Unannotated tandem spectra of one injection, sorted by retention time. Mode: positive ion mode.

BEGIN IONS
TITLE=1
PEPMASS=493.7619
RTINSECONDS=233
86.099 179
96.047 241
120.082 176
126.057 98
129.105 143
144.067 103
165.068 179
166.089 241
175.121 123
179.084 101
193.064 120
195.079 90
200.142 115
253.169 215
261.127 106
263.144 82
278.153 180
279.173 204
288.206 331
291.137 84
305.165 269
307.168 82
308.165 88
314.681 351
315.182 149
322.191 601
323.194 134
326.174 84
362.200 123
370.712 547
371.214 296
385.718 118
386.219 92
435.277 999
436.280 280
481.283 127
END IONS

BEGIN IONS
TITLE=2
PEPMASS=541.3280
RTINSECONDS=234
70.068 387
84.084 178
110.073 146
120.082 200
129.105 578
136.078 367
157.109 142
169.135 134
171.115 588
175.092 155
181.100 179
183.151 181
199.111 565
217.134 169
221.136 145
226.132 202
226.158 371
233.153 616
243.137 131
254.130 182
263.143 235
263.178 132
294.184 139
297.170 162
312.195 237
314.196 238
325.166 222
330.206 916
331.209 170
342.195 504
396.236 223
413.266 598
414.269 139
424.238 178
441.263 999
442.264 277
END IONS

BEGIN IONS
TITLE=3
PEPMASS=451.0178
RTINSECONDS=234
70.067 55
84.047 48
84.083 52
86.098 129
110.073 82
120.083 106
125.072 35
127.086 34
129.104 248
130.066 28
130.090 29
130.106 36
136.077 206
138.056 38
151.060 102
155.085 62
159.094 59
173.094 43
175.093 31
181.068 46
197.064 40
199.082 33
203.088 30
226.157 85
231.126 38
239.155 34
256.150 81
261.129 27
263.141 39
271.102 30
279.138 46
284.144 55
287.059 999
288.063 161
299.059 34
414.173 29
END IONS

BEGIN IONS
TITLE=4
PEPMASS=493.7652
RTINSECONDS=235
70.068 139
86.099 221
96.047 210
110.073 163
120.084 180
126.057 114
127.042 230
129.105 283
136.079 217
144.068 103
166.090 272
175.123 186
179.086 139
193.064 126
195.080 120
200.143 135
253.172 272
261.128 140
263.144 147
278.156 129
279.176 204
288.209 368
291.141 108
305.167 254
308.167 134
314.684 298
315.185 147
322.195 520
323.197 144
362.204 111
370.715 472
371.218 269
385.720 127
435.281 999
436.282 243
481.288 127
END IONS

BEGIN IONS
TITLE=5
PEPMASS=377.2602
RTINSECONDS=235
70.068 185
84.047 223
84.083 302
86.099 677
110.073 193
112.090 323
115.089 220
120.084 999
121.086 110
129.069 80
129.104 420
130.090 386
132.105 93
141.072 88
147.118 380
157.111 111
169.137 88
183.118 172
183.152 204
185.107 242
197.132 559
198.121 213
217.141 78
219.153 156
225.131 87
225.174 386
228.173 92
231.131 137
246.163 83
253.171 766
254.172 181
260.203 204
270.197 441
271.184 116
288.209 262
377.260 129
END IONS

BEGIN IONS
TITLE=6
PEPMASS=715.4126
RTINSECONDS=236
70.067 79
86.100 129
110.074 206
129.105 197
136.079 88
192.106 70
197.133 93
200.143 67
228.139 154
244.098 173
263.144 999
264.147 127
326.211 65
353.190 81
357.183 141
358.145 64
400.208 112
454.203 82
471.229 152
554.808 65
560.807 75
584.316 121
593.809 500
594.312 239
594.810 81
599.809 188
600.308 117
608.815 693
609.317 460
609.821 210
617.821 70
698.846 75
704.343 86
707.855 113
708.356 92
715.412 111
END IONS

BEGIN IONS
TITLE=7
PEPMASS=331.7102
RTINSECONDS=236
70.068 101
86.100 501
87.058 77
98.027 74
110.027 233
112.090 264
113.111 300
115.090 147
120.084 434
138.094 125
141.106 672
155.122 328
156.119 82
158.097 137
166.090 331
171.117 93
175.123 586
183.118 173
183.141 181
185.108 154
200.144 223
209.170 123
211.149 71
253.172 592
254.176 77
262.161 114
263.147 190
270.199 124
271.184 140
280.180 70
288.210 999
289.212 134
305.168 641
306.171 101
322.195 858
323.198 140
END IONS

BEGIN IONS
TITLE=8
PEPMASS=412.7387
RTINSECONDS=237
86.099 398
96.048 232
110.027 165
112.090 196
115.090 110
120.083 321
122.063 139
126.058 169
141.107 150
144.070 403
150.059 109
165.071 196
166.089 449
172.064 90
175.123 414
193.065 125
195.080 127
200.144 124
253.170 402
261.130 162
263.145 213
270.200 110
279.177 230
280.181 135
285.152 136
288.141 92
288.210 935
289.214 105
305.168 593
306.171 152
307.175 87
314.682 283
315.186 108
322.194 999
323.198 179
401.298 142
END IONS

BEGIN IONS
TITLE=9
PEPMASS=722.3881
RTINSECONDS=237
86.100 544
102.058 191
129.105 361
136.079 317
147.079 132
193.102 700
197.133 165
215.144 217
221.098 999
222.100 201
226.124 206
226.160 194
240.105 525
242.155 579
243.141 984
244.138 333
258.116 335
260.167 723
261.172 135
263.146 418
334.182 831
335.187 147
354.171 194
355.172 149
360.200 182
371.201 384
372.189 253
389.214 207
435.234 138
463.233 334
480.257 132
502.301 134
591.289 208
662.413 395
719.433 300
720.436 156
END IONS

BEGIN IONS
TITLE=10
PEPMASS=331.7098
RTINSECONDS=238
70.068 123
86.099 614
87.058 97
98.027 92
110.026 241
112.090 300
113.110 380
115.090 147
120.084 530
138.094 134
141.105 739
155.121 392
156.119 97
158.096 158
166.090 367
171.117 105
175.123 719
183.118 178
183.142 205
185.107 169
200.144 220
209.170 124
211.149 92
253.171 590
254.175 93
262.159 127
263.145 184
270.198 110
271.184 121
288.139 101
288.209 999
289.212 136
305.167 653
306.170 96
322.194 857
323.197 138
END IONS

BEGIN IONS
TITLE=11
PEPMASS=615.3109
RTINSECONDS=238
86.100 77
96.048 141
126.058 137
165.070 152
166.054 136
179.086 130
193.065 116
195.081 110
196.065 79
223.076 121
294.115 153
305.168 130
322.111 145
322.194 382
324.091 84
324.125 103
334.112 140
352.121 94
435.281 411
436.229 90
436.284 109
483.256 100
483.750 234
484.251 122
492.261 999
492.763 585
493.264 187
498.262 147
498.759 157
499.257 83
507.266 580
507.768 382
508.268 109
515.342 86
548.367 279
549.370 88
END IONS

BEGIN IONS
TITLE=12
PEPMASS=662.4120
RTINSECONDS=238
86.099 62
120.084 69
129.105 63
136.078 99
141.106 80
148.064 51
169.101 125
199.113 53
200.144 165
217.138 54
226.124 31
227.108 126
228.139 139
229.124 35
235.112 35
245.132 32
253.173 35
261.147 58
263.145 30
287.061 192
305.167 69
316.172 42
344.189 253
345.193 62
418.256 32
469.748 43
491.259 43
497.330 37
515.340 208
516.344 55
536.287 28
613.816 33
645.383 46
659.352 93
660.359 32
662.412 999
END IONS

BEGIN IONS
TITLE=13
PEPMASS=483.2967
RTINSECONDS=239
70.068 192
84.048 55
86.099 201
98.063 50
101.075 44
120.084 57
126.058 70
129.069 72
129.105 60
167.121 52
169.137 53
171.115 42
183.154 292
195.079 45
195.116 48
197.134 48
211.149 299
212.108 99
212.150 41
215.144 999
216.148 148
230.118 74
240.104 125
245.192 70
294.150 53
294.187 93
308.203 188
309.205 58
311.178 51
312.200 95
316.194 55
391.243 133
409.253 125
410.255 45
426.281 91
440.260 61
END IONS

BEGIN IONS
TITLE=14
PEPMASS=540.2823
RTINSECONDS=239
70.068 193
72.083 128
84.049 128
86.099 311
102.059 130
110.074 239
115.089 130
120.082 269
129.105 570
132.104 279
136.079 493
137.062 297
173.132 268
181.100 124
198.126 221
200.147 119
201.131 125
215.142 153
221.130 168
226.123 630
226.162 123
231.128 125
249.128 158
251.146 145
263.141 160
269.156 132
271.066 909
274.132 142
279.139 267
284.146 136
311.135 123
327.174 146
355.170 999
356.174 150
454.238 166
474.249 121
END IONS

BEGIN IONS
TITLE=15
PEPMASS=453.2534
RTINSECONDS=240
84.047 137
86.099 391
87.058 217
88.042 166
102.058 390
112.090 188
120.084 245
139.053 167
157.064 462
166.089 212
171.080 267
175.122 361
181.064 303
183.116 169
185.060 187
199.075 441
199.184 135
200.143 545
209.059 199
216.102 646
226.087 315
227.071 303
228.139 261
244.097 468
253.170 462
254.082 159
288.208 503
305.167 631
306.170 138
322.193 999
323.196 189
339.172 178
367.167 157
401.295 253
435.280 996
436.283 269
END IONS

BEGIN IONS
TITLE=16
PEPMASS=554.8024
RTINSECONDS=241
70.068 90
84.047 82
84.084 55
86.099 91
101.073 124
110.073 225
129.104 289
166.064 55
197.132 297
198.134 54
200.144 70
225.127 91
226.123 127
229.158 140
235.123 74
244.098 72
244.134 128
251.155 71
263.144 999
264.147 163
326.212 232
327.215 53
337.158 58
339.209 50
353.188 127
354.186 66
355.169 62
360.198 153
372.196 49
382.195 81
400.206 107
434.231 54
435.277 50
466.286 74
494.281 57
554.803 324
END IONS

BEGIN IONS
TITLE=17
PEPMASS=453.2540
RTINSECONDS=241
84.047 184
86.099 535
87.058 269
88.042 209
102.057 428
112.089 233
120.083 294
136.042 167
139.052 227
157.064 539
166.090 252
171.080 328
175.123 424
181.064 351
183.117 200
185.059 202
199.075 488
199.185 160
200.143 653
209.060 207
216.102 636
226.087 339
227.071 293
228.138 263
244.097 503
253.171 493
254.081 178
263.144 167
288.208 574
305.167 782
322.193 980
323.196 200
339.173 191
401.295 267
435.279 999
436.283 259
END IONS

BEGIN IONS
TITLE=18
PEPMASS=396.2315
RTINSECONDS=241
70.068 101
84.047 478
86.099 433
102.058 296
112.090 216
115.089 133
120.083 292
129.068 93
139.053 205
141.105 126
155.121 252
157.064 148
166.089 213
175.122 540
181.064 494
183.116 506
185.107 207
199.075 281
199.184 138
200.143 354
209.059 187
226.086 214
228.139 111
253.171 484
262.160 101
263.144 179
270.198 105
271.182 114
288.208 696
289.212 109
294.150 531
295.153 92
305.166 705
306.170 133
322.193 999
323.197 214
END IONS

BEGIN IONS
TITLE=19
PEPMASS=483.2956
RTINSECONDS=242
70.068 159
86.099 102
98.062 39
101.074 35
126.057 64
126.093 37
129.106 54
136.080 37
167.121 31
169.138 39
171.116 33
183.153 269
184.156 37
185.097 33
195.118 75
199.112 35
211.148 304
212.149 38
215.143 999
216.146 118
230.118 86
268.171 35
294.187 68
308.203 187
309.205 36
312.198 82
313.153 33
316.192 34
329.226 38
365.225 43
391.241 133
409.251 145
410.252 48
421.287 47
426.283 84
440.259 51
END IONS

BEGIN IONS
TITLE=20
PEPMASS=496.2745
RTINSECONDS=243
70.068 163
84.083 58
120.084 517
121.087 53
129.105 163
130.089 95
141.105 533
142.109 54
147.116 166
169.101 464
186.127 79
199.111 392
201.127 77
204.138 435
205.141 47
217.138 618
218.140 117
219.153 51
227.107 999
228.111 143
229.120 50
245.133 237
298.179 67
326.177 489
327.180 97
338.693 143
339.194 66
351.208 485
352.211 104
374.177 170
445.251 106
450.280 182
451.281 57
460.755 82
461.258 61
473.249 132
END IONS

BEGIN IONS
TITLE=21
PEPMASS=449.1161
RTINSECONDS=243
70.067 11
71.052 14
84.085 10
85.031 39
86.099 30
102.056 12
110.074 10
116.073 19
120.083 58
129.057 25
129.106 21
132.104 10
136.077 16
157.137 14
185.130 12
191.122 38
219.118 33
287.060 221
288.064 29
288.209 10
303.055 999
304.059 165
305.062 21
435.280 12
END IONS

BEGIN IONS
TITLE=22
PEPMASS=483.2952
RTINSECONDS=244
70.068 195
84.047 43
86.099 150
98.062 54
101.074 54
120.083 93
126.059 95
129.104 123
136.078 64
155.090 43
167.121 48
171.117 47
183.153 297
186.126 44
195.117 107
199.112 74
211.148 312
212.109 53
212.147 44
215.143 999
216.147 149
217.137 82
227.106 87
230.119 56
294.186 86
308.203 232
309.205 56
312.198 77
365.226 47
391.240 109
392.246 47
409.251 126
410.257 45
421.287 57
426.281 74
440.263 85
END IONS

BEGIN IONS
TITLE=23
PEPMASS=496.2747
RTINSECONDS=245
70.068 219
84.084 97
86.099 103
120.084 706
121.086 77
129.105 470
130.091 121
136.079 183
141.105 586
142.107 93
147.116 131
169.100 421
186.128 80
199.112 404
201.126 86
204.138 463
217.138 680
218.142 87
227.107 999
228.109 132
229.121 71
233.132 69
245.133 276
284.144 94
298.179 84
326.177 467
327.178 82
338.691 136
351.210 481
352.211 106
374.177 134
445.250 126
450.279 178
451.281 90
460.758 74
473.250 149
END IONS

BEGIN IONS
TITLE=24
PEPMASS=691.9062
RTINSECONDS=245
86.100 365
115.089 292
129.105 607
198.128 296
226.123 779
231.130 261
244.096 314
251.160 267
263.143 608
271.063 678
322.192 379
355.168 608
358.144 227
365.238 244
422.271 241
435.280 395
463.955 325
464.294 245
506.976 275
519.324 520
540.327 227
548.364 310
549.658 924
549.991 891
550.326 482
550.662 236
582.679 344
583.015 421
583.350 230
590.360 241
632.901 272
633.405 255
646.900 999
647.401 797
647.901 395
662.408 708
END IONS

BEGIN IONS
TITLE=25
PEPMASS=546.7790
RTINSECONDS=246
70.067 81
84.083 75
86.099 106
104.054 59
110.074 52
129.104 381
132.083 39
136.078 96
144.083 43
146.061 126
159.093 211
183.151 194
188.073 999
189.078 145
205.100 268
206.105 41
211.148 62
215.139 38
217.083 43
226.118 52
240.138 45
245.117 43
256.146 41
284.142 44
316.137 41
318.185 74
325.664 40
345.181 38
383.196 50
384.192 39
413.209 42
415.240 60
428.217 44
446.228 59
462.246 53
529.269 90
END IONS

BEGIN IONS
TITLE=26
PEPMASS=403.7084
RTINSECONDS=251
70.067 134
72.082 15
103.055 30
120.081 999
121.084 96
141.102 145
148.061 42
153.103 27
169.098 156
170.100 15
171.114 18
174.129 22
181.099 12
217.134 273
218.137 40
219.150 498
220.152 75
222.128 38
227.104 37
245.115 428
246.120 48
247.144 304
248.147 54
251.140 14
272.175 16
288.170 19
296.159 35
300.171 77
301.175 17
316.166 37
318.181 79
319.187 15
321.196 40
344.198 16
349.191 13
392.192 21
END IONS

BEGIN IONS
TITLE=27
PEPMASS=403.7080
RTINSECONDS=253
70.067 145
71.071 14
72.082 21
103.056 36
115.087 20
116.072 13
120.081 999
121.084 91
141.102 152
148.061 33
153.104 41
169.097 147
174.126 21
181.099 18
217.135 261
218.135 36
219.150 467
220.151 68
222.126 31
227.104 45
245.114 361
246.119 39
247.144 290
248.149 48
251.142 18
272.173 17
273.157 16
288.171 26
296.161 31
298.155 18
300.169 69
316.164 40
318.182 65
319.185 29
321.196 27
392.195 13
END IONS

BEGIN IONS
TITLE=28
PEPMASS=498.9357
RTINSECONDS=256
70.067 79
72.082 33
84.082 44
103.055 33
120.081 999
121.084 105
129.102 289
130.085 32
141.102 148
147.112 38
169.097 153
186.123 168
199.107 165
201.123 31
217.133 293
218.136 49
219.148 410
220.151 59
227.102 292
228.102 33
240.133 42
245.128 113
246.130 29
247.143 166
248.145 33
258.144 88
276.155 55
316.163 33
318.179 42
326.169 110
333.189 46
374.171 42
404.248 34
461.270 107
462.235 56
467.254 65
END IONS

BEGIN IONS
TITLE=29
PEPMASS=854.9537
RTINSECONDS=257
120.080 340
129.102 80
141.103 74
169.096 176
217.133 387
219.148 548
220.152 82
226.117 121
227.103 161
245.128 250
247.143 665
248.146 100
316.164 126
318.180 243
326.169 164
355.160 217
360.223 89
415.232 86
454.225 81
573.809 446
574.310 238
574.812 82
585.321 121
636.294 137
647.341 79
665.363 75
674.381 116
695.867 458
696.369 361
696.871 173
731.386 377
731.887 238
732.389 122
735.363 74
821.450 86
854.956 999
END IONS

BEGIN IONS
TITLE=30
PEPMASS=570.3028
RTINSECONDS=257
70.066 78
72.081 38
84.081 33
120.080 999
121.083 94
129.101 246
133.059 57
141.101 155
169.095 180
186.122 112
199.106 180
201.121 35
217.131 316
218.134 51
219.147 667
220.150 102
227.100 351
228.103 39
240.131 88
245.125 130
247.141 256
248.144 38
315.163 40
316.162 36
326.167 160
327.171 31
333.187 49
360.220 51
374.166 49
443.257 34
445.237 32
462.229 55
464.242 35
473.234 42
507.780 33
542.322 42
END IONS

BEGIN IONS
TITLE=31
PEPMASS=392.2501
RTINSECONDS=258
86.096 169
87.102 11
103.053 27
120.080 999
121.083 95
132.100 24
136.075 53
233.162 217
234.164 37
245.183 57
249.158 22
261.156 23
END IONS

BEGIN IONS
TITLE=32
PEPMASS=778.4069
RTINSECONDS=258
86.096 156
120.080 160
129.101 313
136.074 999
169.131 197
181.095 418
197.127 177
201.122 192
219.145 110
226.115 104
240.095 129
249.157 374
258.105 375
275.099 136
277.151 388
292.126 829
293.130 124
300.188 137
326.168 105
355.231 106
371.188 233
406.194 240
421.165 448
422.168 110
423.218 167
520.280 117
534.250 319
535.253 113
568.328 222
568.829 111
619.335 105
647.331 291
648.336 118
764.399 127
769.425 150
778.413 532
END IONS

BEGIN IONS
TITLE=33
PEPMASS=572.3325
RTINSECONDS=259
70.065 65
98.059 29
120.078 151
121.082 16
126.053 71
129.100 42
136.073 19
167.115 19
169.130 276
170.133 31
195.110 52
197.125 269
198.127 33
199.104 15
217.129 198
218.133 30
219.145 48
227.098 27
245.123 177
246.128 30
247.139 28
263.134 25
279.165 142
280.168 27
294.175 40
342.174 58
360.185 75
361.189 15
376.216 329
377.219 80
413.249 16
441.240 27
473.266 999
474.269 327
475.271 50
572.333 122
END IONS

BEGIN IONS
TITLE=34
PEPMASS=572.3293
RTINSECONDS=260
70.065 80
72.080 15
98.058 37
120.078 112
126.052 84
129.099 29
136.073 19
141.135 13
167.114 25
169.129 288
170.133 32
195.108 53
197.123 279
198.126 37
217.128 219
218.132 32
219.142 13
245.122 183
246.124 34
263.132 28
279.163 164
280.166 26
294.174 38
342.173 61
343.175 13
358.203 11
360.183 70
361.185 20
376.214 352
377.216 87
413.245 16
441.239 22
473.263 999
474.266 311
475.268 47
572.329 118
END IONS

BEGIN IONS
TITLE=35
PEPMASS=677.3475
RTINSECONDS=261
70.065 79
86.096 41
116.068 149
120.078 420
121.082 48
129.099 160
136.072 60
141.099 118
169.093 319
213.118 201
217.128 906
218.131 147
219.144 411
220.147 49
226.113 48
245.122 999
246.126 180
247.137 429
248.140 65
263.132 339
264.134 73
288.164 62
296.152 66
316.158 273
317.161 57
318.173 192
360.182 766
361.186 188
415.224 98
420.215 48
431.218 279
432.221 99
534.294 57
550.317 43
562.289 106
677.347 96
END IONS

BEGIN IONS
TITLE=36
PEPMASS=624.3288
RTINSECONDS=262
86.095 63
102.053 26
120.078 16
156.098 33
183.108 144
185.161 17
200.135 28
201.119 449
202.122 55
211.103 44
216.093 19
226.076 16
228.129 62
229.113 161
230.115 19
244.087 70
253.160 19
287.048 47
305.155 30
311.074 41
322.180 81
324.186 25
357.168 36
358.128 44
393.962 16
435.261 62
436.264 19
454.185 17
455.978 16
471.209 27
475.980 21
477.977 36
539.994 98
548.343 42
558.004 34
622.014 999
END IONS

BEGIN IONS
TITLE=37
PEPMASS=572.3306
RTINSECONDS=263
70.065 70
84.080 17
86.095 24
98.059 30
120.078 116
126.052 88
129.100 55
136.072 22
167.115 28
169.130 294
170.132 39
195.108 65
197.124 268
198.127 44
217.129 213
218.132 27
219.145 19
226.115 20
227.097 16
229.149 16
245.123 188
246.127 32
263.134 26
279.164 158
280.164 26
294.176 33
342.172 75
360.183 82
361.186 24
376.215 326
377.216 92
441.240 23
473.265 999
474.268 325
475.272 43
572.329 116
END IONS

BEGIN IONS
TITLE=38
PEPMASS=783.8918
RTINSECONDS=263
86.096 170
101.069 149
120.078 235
129.100 395
136.073 405
197.124 209
204.130 241
230.110 421
240.093 233
242.145 466
243.129 571
260.154 307
297.153 438
325.148 275
326.159 204
327.163 430
345.174 176
351.195 281
355.156 247
371.186 169
372.167 210
396.182 272
426.193 239
460.737 202
654.323 151
658.323 999
658.826 693
659.326 377
659.823 154
673.328 937
673.831 802
674.331 360
676.351 318
718.348 215
718.847 162
783.891 699
END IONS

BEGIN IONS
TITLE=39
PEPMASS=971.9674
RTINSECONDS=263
129.100 23
183.145 154
205.092 36
211.140 209
212.098 115
212.142 24
309.148 30
318.174 64
325.180 132
326.181 23
415.225 410
416.227 94
422.231 51
507.317 27
535.312 62
536.312 19
546.262 39
592.331 18
726.363 18
764.359 27
764.862 18
809.382 56
809.883 44
810.387 24
812.885 23
866.398 19
866.900 20
869.425 55
869.923 48
870.426 32
914.928 67
915.426 45
915.925 36
962.961 22
963.464 20
971.968 999
END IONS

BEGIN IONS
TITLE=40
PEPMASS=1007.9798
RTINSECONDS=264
183.146 113
205.094 30
211.140 164
212.099 85
212.143 18
309.150 20
318.175 45
325.180 102
326.183 19
394.237 14
405.207 15
415.226 357
416.228 89
422.231 48
507.318 27
535.313 53
546.263 43
592.332 17
734.851 19
800.370 25
800.872 19
845.393 44
845.893 35
846.394 20
848.896 21
849.398 17
902.411 16
905.436 52
905.938 47
906.437 24
950.938 46
951.440 45
951.941 28
998.971 26
999.472 18
1007.980 999
END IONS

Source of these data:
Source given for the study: food metagenome
MS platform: maXis
Preparation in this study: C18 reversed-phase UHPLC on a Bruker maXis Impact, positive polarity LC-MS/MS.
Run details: method: maXis Impact C18 RP-UHPLC positive mode; setting: food; material: home made stuffed peppers (cumin, salt, pepper, creamcheese, chedar cheese, mozerella cheese, bacon, jalipino peppers)
Dataset: GFOP CMI workshop test data
